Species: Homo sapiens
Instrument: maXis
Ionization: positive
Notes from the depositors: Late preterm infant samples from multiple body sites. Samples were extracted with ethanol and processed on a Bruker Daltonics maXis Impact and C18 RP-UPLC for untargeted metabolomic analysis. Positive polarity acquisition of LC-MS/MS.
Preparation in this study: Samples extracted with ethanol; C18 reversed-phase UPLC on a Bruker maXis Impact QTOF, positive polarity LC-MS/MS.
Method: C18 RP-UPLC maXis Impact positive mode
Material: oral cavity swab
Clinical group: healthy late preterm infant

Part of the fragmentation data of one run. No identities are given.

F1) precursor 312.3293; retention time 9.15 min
312.330(999) 149.061(434) 105.034(166) 88.077(55) 102.091(41) 116.107(25) 116.974(24) 135.081(18)

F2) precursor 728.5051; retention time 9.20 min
728.506(999) 725.840(285) 725.504(274) 726.176(245) 726.507(117) 726.840(44) 117.092(37) 389.254(36) 447.298(32) 505.338(30)

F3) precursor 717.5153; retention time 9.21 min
117.091(999) 175.135(912) 447.297(818) 389.256(680) 563.384(626) 505.338(614) 621.425(551) 233.177(411) 715.537(405) 313.203(404)

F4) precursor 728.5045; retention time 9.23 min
728.505(999) 725.840(228) 725.507(189) 726.175(162) 726.509(82) 117.092(45) 447.296(41) 389.255(38) 505.339(33) 726.844(29)

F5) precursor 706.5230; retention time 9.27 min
365.140(999) 117.091(659) 175.134(428) 108.087(418) 184.075(355) 157.124(306) 87.045(239) 99.081(203) 115.076(201) 233.177(178)

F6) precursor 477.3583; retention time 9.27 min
477.359(999) 337.108(30) 109.104(23) 215.146(17)

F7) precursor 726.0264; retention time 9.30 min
447.296(999) 361.277(923) 117.092(852) 389.255(767) 505.338(706) 563.380(642) 175.135(603) 621.423(548) 496.335(515) 679.464(487)

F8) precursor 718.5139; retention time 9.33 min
115.076(999) 447.296(881) 117.092(829) 389.253(772) 438.291(693) 505.338(650) 175.135(635) 679.467(619) 467.315(561) 563.381(555)

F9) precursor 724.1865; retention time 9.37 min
361.277(999) 447.296(626) 409.271(583) 467.313(577) 679.468(571) 621.423(465) 563.379(452) 175.135(441) 389.253(435) 438.293(426)

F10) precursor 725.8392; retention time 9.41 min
725.839(999) 723.398(176) 361.277(104) 438.294(85) 467.313(79) 496.332(69) 117.091(61) 409.271(61) 563.384(56) 447.297(55)

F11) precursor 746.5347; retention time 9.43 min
117.091(999) 447.296(943) 175.135(889) 505.337(824) 389.254(799) 563.380(690) 233.176(577) 621.426(531) 679.465(447) 184.076(413)

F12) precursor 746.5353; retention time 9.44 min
117.092(999) 447.296(856) 175.135(717) 505.338(678) 389.255(649) 563.381(586) 621.421(506) 115.076(405) 184.075(400) 233.176(377)

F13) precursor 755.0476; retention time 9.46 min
389.254(999) 117.092(923) 447.293(899) 505.338(888) 175.135(790) 563.380(769) 621.423(643) 679.466(643) 157.107(579) 233.177(527)

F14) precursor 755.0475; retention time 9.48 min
447.295(999) 117.092(998) 505.337(946) 389.254(872) 175.135(863) 679.466(814) 563.381(777) 621.422(701) 737.508(524) 184.075(502)

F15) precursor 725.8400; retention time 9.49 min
725.839(999) 722.496(106) 438.294(80) 723.501(77) 496.335(75) 679.470(75) 361.277(70) 389.254(69) 117.093(68) 409.269(61)

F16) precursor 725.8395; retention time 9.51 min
725.839(999) 447.298(69) 496.335(64) 438.290(63) 679.466(63) 361.277(63) 467.314(58) 722.497(58) 621.424(58) 505.338(56)

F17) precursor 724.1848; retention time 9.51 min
721.490(999) 722.497(507) 361.277(326) 447.292(325) 467.312(323) 409.270(307) 525.357(300) 438.291(296) 679.466(289) 505.336(270)

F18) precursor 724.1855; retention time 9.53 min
721.490(999) 117.091(532) 467.311(530) 361.278(524) 679.466(500) 447.294(494) 409.271(471) 438.292(462) 505.339(413) 389.255(411)

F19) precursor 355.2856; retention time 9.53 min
355.286(999) 105.034(54) 300.293(37)

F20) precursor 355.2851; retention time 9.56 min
355.285(999) 284.298(72) 300.295(58)

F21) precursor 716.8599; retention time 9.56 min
438.292(999) 447.297(820) 467.312(766) 117.091(738) 409.272(672) 175.134(644) 496.334(606) 505.340(564) 380.248(542) 389.253(523)

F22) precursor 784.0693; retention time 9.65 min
184.075(999) 117.092(519) 447.297(479) 505.337(466) 389.254(441) 175.134(430) 563.381(425) 621.422(408) 679.464(327) 186.127(314)

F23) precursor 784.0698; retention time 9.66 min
184.075(999) 447.296(588) 389.252(459) 117.092(448) 505.339(445) 175.135(430) 621.422(417) 563.381(390) 679.464(352) 186.127(302)

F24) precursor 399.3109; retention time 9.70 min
399.312(999) 396.464(120) 397.461(40) 159.118(40) 116.972(35) 373.970(29) 397.287(26) 115.964(25) 134.105(25)

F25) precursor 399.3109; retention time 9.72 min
399.311(999) 396.461(104) 397.457(34) 147.118(26) 397.347(22)

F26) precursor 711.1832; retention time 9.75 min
365.138(999) 366.142(980) 117.092(933) 175.135(643) 108.087(627) 99.081(490) 115.077(483) 233.176(420) 137.107(405) 679.466(402)

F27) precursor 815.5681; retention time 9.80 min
815.567(999) 389.252(58) 447.299(57) 563.381(53) 505.336(50) 621.425(46) 175.134(44) 117.091(40) 679.458(40) 186.126(38)

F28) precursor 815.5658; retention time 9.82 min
815.568(999) 447.295(58) 505.340(49) 621.424(47) 563.381(44) 117.091(43) 389.254(42) 679.467(36) 175.135(34) 186.126(33)

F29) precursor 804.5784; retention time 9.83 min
117.092(999) 175.134(755) 505.337(729) 389.255(610) 447.296(605) 563.381(559) 233.176(555) 621.419(534) 679.465(501) 157.122(415)

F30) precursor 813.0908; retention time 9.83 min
447.295(999) 117.091(861) 563.380(837) 621.421(748) 505.340(732) 175.134(699) 679.465(663) 186.125(648) 389.254(588) 795.548(454)

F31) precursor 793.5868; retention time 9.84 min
108.086(999) 117.092(957) 175.135(922) 115.076(641) 233.177(561) 157.123(536) 99.081(455) 87.044(427) 137.107(414) 184.073(175)

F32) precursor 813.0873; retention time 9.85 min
447.294(999) 563.383(918) 621.422(908) 117.091(846) 505.336(846) 679.466(828) 389.254(748) 175.134(689) 186.125(669) 233.176(536)

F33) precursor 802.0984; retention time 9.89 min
117.092(999) 447.295(907) 505.340(765) 800.542(729) 175.134(702) 563.380(697) 389.254(687) 621.423(662) 679.464(639) 115.076(606)

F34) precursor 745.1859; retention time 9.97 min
745.184(999) 262.255(263) 467.311(88) 263.257(86) 438.289(82) 679.463(82) 544.511(81) 621.421(75) 409.267(73) 741.587(70)

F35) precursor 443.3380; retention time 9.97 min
443.337(999) 389.172(119) 315.099(65) 179.069(58) 259.036(54) 333.105(36) 440.528(31) 441.324(30) 185.012(29) 109.099(23)

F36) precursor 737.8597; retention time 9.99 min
262.256(999) 117.092(917) 447.294(734) 409.268(706) 438.290(663) 389.254(659) 175.134(589) 505.336(572) 496.335(542) 380.248(516)

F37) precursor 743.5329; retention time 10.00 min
262.255(999) 544.513(268) 263.259(197) 562.524(195) 467.314(157) 737.505(149) 438.292(144) 447.296(137) 741.585(128) 175.135(111)

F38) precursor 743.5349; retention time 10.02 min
262.255(999) 438.292(216) 467.314(196) 544.514(190) 562.523(188) 263.258(186) 117.091(184) 496.335(176) 737.505(169) 447.297(164)

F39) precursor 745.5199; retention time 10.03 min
745.520(999) 262.255(524) 467.314(156) 447.296(141) 438.292(125) 544.511(124) 527.304(114) 263.256(114) 554.373(104) 409.273(103)

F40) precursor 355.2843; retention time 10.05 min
355.283(999) 88.077(90) 102.092(87)

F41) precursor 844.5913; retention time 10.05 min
844.590(999) 563.378(72) 505.337(65) 447.295(65) 621.423(63) 117.091(62) 679.463(51) 389.253(49) 186.126(46) 737.510(42)

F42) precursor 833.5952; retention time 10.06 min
117.092(999) 175.134(949) 447.295(788) 505.338(766) 563.377(682) 389.252(618) 621.420(592) 157.123(536) 737.505(509) 679.466(508)

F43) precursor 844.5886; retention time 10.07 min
844.588(999) 447.295(77) 679.465(63) 563.381(58) 117.091(56) 389.252(56) 505.337(53) 621.422(49) 737.502(47) 157.105(45)

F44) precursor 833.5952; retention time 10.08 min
117.092(999) 447.296(616) 621.421(541) 505.338(538) 389.252(524) 175.134(507) 679.463(487) 233.177(433) 563.379(400) 115.076(390)

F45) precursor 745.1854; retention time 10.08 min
745.187(999) 467.316(105) 438.290(95) 262.254(91) 737.506(90) 447.297(84) 679.462(82) 496.333(76) 389.254(76) 117.091(73)

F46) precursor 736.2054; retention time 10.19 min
467.312(999) 438.289(819) 117.091(791) 409.270(783) 447.297(780) 175.134(732) 496.332(692) 389.252(665) 505.337(631) 380.249(594)

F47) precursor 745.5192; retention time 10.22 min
745.520(999) 438.291(160) 496.331(141) 679.465(139) 409.270(137) 737.506(128) 447.296(128) 621.421(123) 525.353(117) 467.312(115)

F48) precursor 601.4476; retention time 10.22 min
317.174(999) 411.365(699) 601.447(390) 412.369(266) 318.180(173) 599.428(61) 315.158(53) 319.189(49)

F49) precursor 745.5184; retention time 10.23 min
745.518(999) 438.292(185) 496.335(154) 737.506(150) 467.313(144) 380.248(137) 447.295(128) 409.269(126) 525.353(124) 117.091(123)

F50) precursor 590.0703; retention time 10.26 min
590.070(999) 174.073(117) 232.116(107) 203.094(86) 563.380(82) 249.066(73) 155.079(64) 447.295(60) 389.253(58) 505.340(55)

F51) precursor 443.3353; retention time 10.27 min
443.336(999) 389.172(86) 179.068(66) 333.111(54) 441.319(47) 315.097(40) 259.037(35) 390.171(28) 345.178(27) 191.145(26)

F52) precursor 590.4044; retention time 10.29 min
590.404(999) 174.074(98) 203.095(89) 232.115(72) 249.064(70) 389.255(60) 447.298(57) 505.344(55) 307.106(54) 563.377(53)

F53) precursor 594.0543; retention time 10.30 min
590.740(999) 591.076(544) 590.404(379) 174.072(223) 249.064(223) 247.051(196) 203.094(182) 365.151(170) 232.115(170) 307.103(169)

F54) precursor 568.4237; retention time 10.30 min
411.365(999) 412.367(204) 117.092(187) 87.044(102) 175.132(88) 99.080(67) 115.075(64) 157.123(44) 133.088(43) 108.085(42)

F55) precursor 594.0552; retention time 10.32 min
590.736(999) 591.073(554) 590.401(307) 174.073(307) 203.094(297) 365.152(273) 209.033(221) 249.064(219) 563.383(213) 423.190(193)

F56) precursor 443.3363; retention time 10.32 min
443.336(999) 389.174(110) 179.069(43) 259.034(35) 315.100(34) 441.325(34)

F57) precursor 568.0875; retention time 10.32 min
411.362(999) 117.092(226) 412.369(222) 175.135(161) 87.045(116) 115.074(102) 99.082(85) 157.126(66) 282.282(59) 81.070(57)

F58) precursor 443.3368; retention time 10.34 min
443.337(999) 441.329(62) 179.070(42) 315.095(41) 389.176(35) 333.111(33) 259.033(30) 440.506(24)

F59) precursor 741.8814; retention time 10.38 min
467.310(999) 117.091(993) 496.333(898) 447.296(865) 563.376(854) 621.421(786) 175.134(783) 409.270(759) 389.253(710) 438.291(683)

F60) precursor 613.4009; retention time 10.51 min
610.084(999) 610.421(530) 174.073(485) 609.749(407) 249.065(276) 563.379(221) 232.117(219) 307.107(216) 203.093(215) 447.292(206)

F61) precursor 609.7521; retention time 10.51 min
609.751(999) 174.074(146) 203.095(141) 232.116(133) 447.293(124) 249.063(116) 563.381(98) 155.080(94) 505.334(88) 389.254(83)

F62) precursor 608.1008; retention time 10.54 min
203.095(999) 232.115(680) 174.073(678) 447.296(670) 155.078(452) 117.091(420) 249.065(360) 204.092(334) 261.136(329) 563.378(326)

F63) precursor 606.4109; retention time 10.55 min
203.093(999) 174.072(782) 563.381(778) 261.138(695) 505.333(613) 117.091(606) 447.297(573) 232.115(559) 389.251(550) 204.092(456)

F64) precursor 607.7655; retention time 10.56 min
203.095(999) 174.072(869) 232.114(605) 249.064(594) 261.138(562) 389.255(558) 447.297(432) 505.339(432) 204.090(419) 155.079(392)

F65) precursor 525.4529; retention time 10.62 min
525.451(999) 522.601(259) 523.606(188) 133.088(21) 523.428(20) 522.540(20)

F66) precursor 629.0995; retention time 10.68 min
629.100(999) 317.174(122) 174.074(95) 621.424(94) 505.338(90) 563.378(79) 232.115(79) 447.296(76) 389.254(74) 117.092(66)

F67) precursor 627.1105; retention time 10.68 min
624.037(999) 625.502(250) 317.177(207) 447.292(162) 389.254(141) 563.378(133) 175.133(126) 505.335(126) 232.117(126) 625.037(123)

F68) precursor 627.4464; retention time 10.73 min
624.038(999) 447.296(306) 174.073(288) 505.336(286) 232.116(280) 621.422(270) 389.254(269) 203.094(268) 175.134(212) 625.504(204)

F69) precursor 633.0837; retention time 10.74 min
629.768(999) 629.433(837) 174.073(472) 630.103(416) 307.108(341) 247.048(306) 203.095(306) 563.375(301) 621.418(295) 232.114(290)

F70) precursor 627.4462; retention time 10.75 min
624.037(999) 447.295(351) 621.424(336) 232.115(316) 174.074(287) 389.251(234) 625.505(231) 563.379(209) 505.342(207) 117.092(206)

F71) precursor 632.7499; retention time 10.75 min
629.435(999) 629.099(598) 629.766(457) 174.072(219) 203.095(214) 630.102(194) 232.113(183) 249.064(169) 563.377(159) 423.191(135)

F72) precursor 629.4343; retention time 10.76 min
629.433(999) 389.250(177) 447.295(175) 563.378(175) 174.073(162) 232.116(142) 505.339(129) 203.093(123) 621.422(121) 209.033(97)

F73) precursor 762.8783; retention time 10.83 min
117.091(999) 175.134(812) 737.498(768) 447.292(762) 467.314(743) 438.291(730) 563.379(686) 505.334(672) 232.114(664) 679.465(636)

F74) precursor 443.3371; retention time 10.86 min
443.336(999) 389.170(72) 333.105(51) 259.037(49) 315.096(44) 179.069(40) 441.325(40) 133.105(23)

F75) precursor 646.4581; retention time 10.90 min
447.291(999) 505.338(933) 409.267(882) 467.311(813) 174.073(805) 563.384(794) 117.092(726) 389.250(721) 380.250(683) 621.420(674)

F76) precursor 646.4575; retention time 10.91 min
447.293(999) 563.377(985) 621.421(950) 505.337(949) 389.254(930) 337.107(746) 438.293(718) 467.310(683) 117.091(676) 380.246(670)

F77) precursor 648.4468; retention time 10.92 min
648.446(999) 337.108(201) 447.293(110) 621.424(101) 389.254(92) 505.336(92) 117.091(87) 232.113(83) 563.380(83) 380.249(79)

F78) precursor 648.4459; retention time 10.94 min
648.446(999) 447.294(127) 337.106(125) 621.420(109) 505.336(96) 389.253(87) 232.114(84) 563.380(84) 409.268(74) 117.091(66)

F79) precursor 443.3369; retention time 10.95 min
443.336(999) 389.173(74) 179.071(68) 441.322(53) 315.101(48) 259.034(42) 333.105(41) 177.034(22) 371.167(22) 117.960(21)

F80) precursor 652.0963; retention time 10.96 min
648.780(999) 648.447(743) 649.116(634) 337.106(394) 649.450(190) 174.073(162) 203.095(140) 247.049(115) 249.062(108) 209.034(104)

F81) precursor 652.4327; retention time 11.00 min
648.779(999) 337.106(943) 649.114(861) 649.451(493) 174.073(445) 249.064(388) 203.094(357) 621.418(344) 232.116(291) 447.293(291)

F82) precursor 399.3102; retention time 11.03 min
399.310(999) 396.420(152) 397.427(85) 115.967(38) 135.118(30) 133.103(27) 161.132(26) 116.975(25) 123.116(25) 397.382(22)

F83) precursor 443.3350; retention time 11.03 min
443.338(999) 389.174(129) 315.097(97) 179.069(48) 333.109(34) 277.044(33) 259.033(28) 177.026(24) 441.311(23)

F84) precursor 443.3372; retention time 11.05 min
443.337(999) 389.170(110) 315.098(63) 333.111(59) 441.320(53) 179.068(51) 177.027(49) 259.034(35) 371.163(32) 277.049(23)

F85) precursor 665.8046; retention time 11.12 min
663.468(999) 175.134(931) 117.091(823) 505.339(799) 232.115(670) 621.420(668) 447.292(618) 380.250(547) 438.296(526) 313.198(481)

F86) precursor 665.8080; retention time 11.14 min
447.296(999) 496.339(799) 438.292(722) 117.092(646) 389.252(619) 563.376(616) 261.135(596) 663.468(594) 505.342(556) 380.250(520)

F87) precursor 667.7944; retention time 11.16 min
667.794(999) 438.289(130) 447.297(111) 621.422(106) 563.375(99) 117.092(96) 389.253(87) 467.314(87) 505.336(80) 409.271(73)

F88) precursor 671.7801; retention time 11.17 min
668.128(999) 668.464(797) 668.796(556) 203.095(284) 174.074(261) 423.191(169) 669.131(161) 307.105(161) 209.030(160) 505.332(160)

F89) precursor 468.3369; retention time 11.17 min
466.538(999) 180.991(173) 162.980(52) 198.998(50) 152.995(43)

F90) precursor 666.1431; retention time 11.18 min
621.421(999) 447.295(884) 389.253(858) 117.091(791) 505.337(790) 563.378(770) 409.272(621) 467.312(584) 438.291(568) 525.357(489)

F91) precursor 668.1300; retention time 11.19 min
668.129(999) 447.294(179) 409.270(179) 563.381(167) 621.423(153) 380.248(143) 505.336(141) 438.288(128) 389.255(124) 496.331(120)

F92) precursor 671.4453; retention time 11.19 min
668.129(999) 667.793(697) 668.462(560) 668.799(170) 174.073(116) 621.422(98) 203.095(89) 447.296(67) 365.149(64) 667.457(61)

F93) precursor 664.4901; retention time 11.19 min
447.292(999) 389.253(936) 505.336(784) 438.291(746) 380.247(744) 467.310(740) 563.378(725) 621.420(665) 117.092(631) 409.268(575)

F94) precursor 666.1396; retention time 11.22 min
621.421(999) 447.293(963) 389.252(895) 563.378(870) 505.337(808) 409.270(776) 117.092(720) 186.125(630) 467.311(566) 380.250(541)

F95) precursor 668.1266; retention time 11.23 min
668.129(999) 563.378(163) 447.295(151) 389.250(147) 505.337(134) 621.419(132) 438.291(130) 409.271(129) 467.313(124) 117.091(92)

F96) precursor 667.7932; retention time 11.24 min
667.794(999) 447.294(105) 438.290(89) 389.253(87) 409.269(79) 505.337(78) 563.379(73) 496.331(65) 621.422(63) 467.312(57)

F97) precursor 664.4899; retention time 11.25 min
447.295(999) 621.421(760) 505.335(670) 563.379(629) 389.255(623) 438.290(576) 117.091(547) 409.270(544) 467.310(506) 380.249(504)

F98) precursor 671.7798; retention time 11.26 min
668.128(999) 668.461(835) 668.798(381) 249.065(199) 667.789(195) 174.072(185) 203.094(164) 232.116(137) 563.379(117) 365.147(113)

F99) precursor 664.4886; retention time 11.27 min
447.295(999) 621.421(941) 505.335(838) 389.253(784) 409.269(756) 563.380(754) 380.245(615) 467.310(599) 438.291(581) 496.333(507)

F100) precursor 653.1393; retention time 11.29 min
337.107(999) 108.086(360) 117.091(328) 175.133(255) 157.122(224) 87.044(180) 505.338(176) 115.076(175) 447.297(173) 389.252(165)
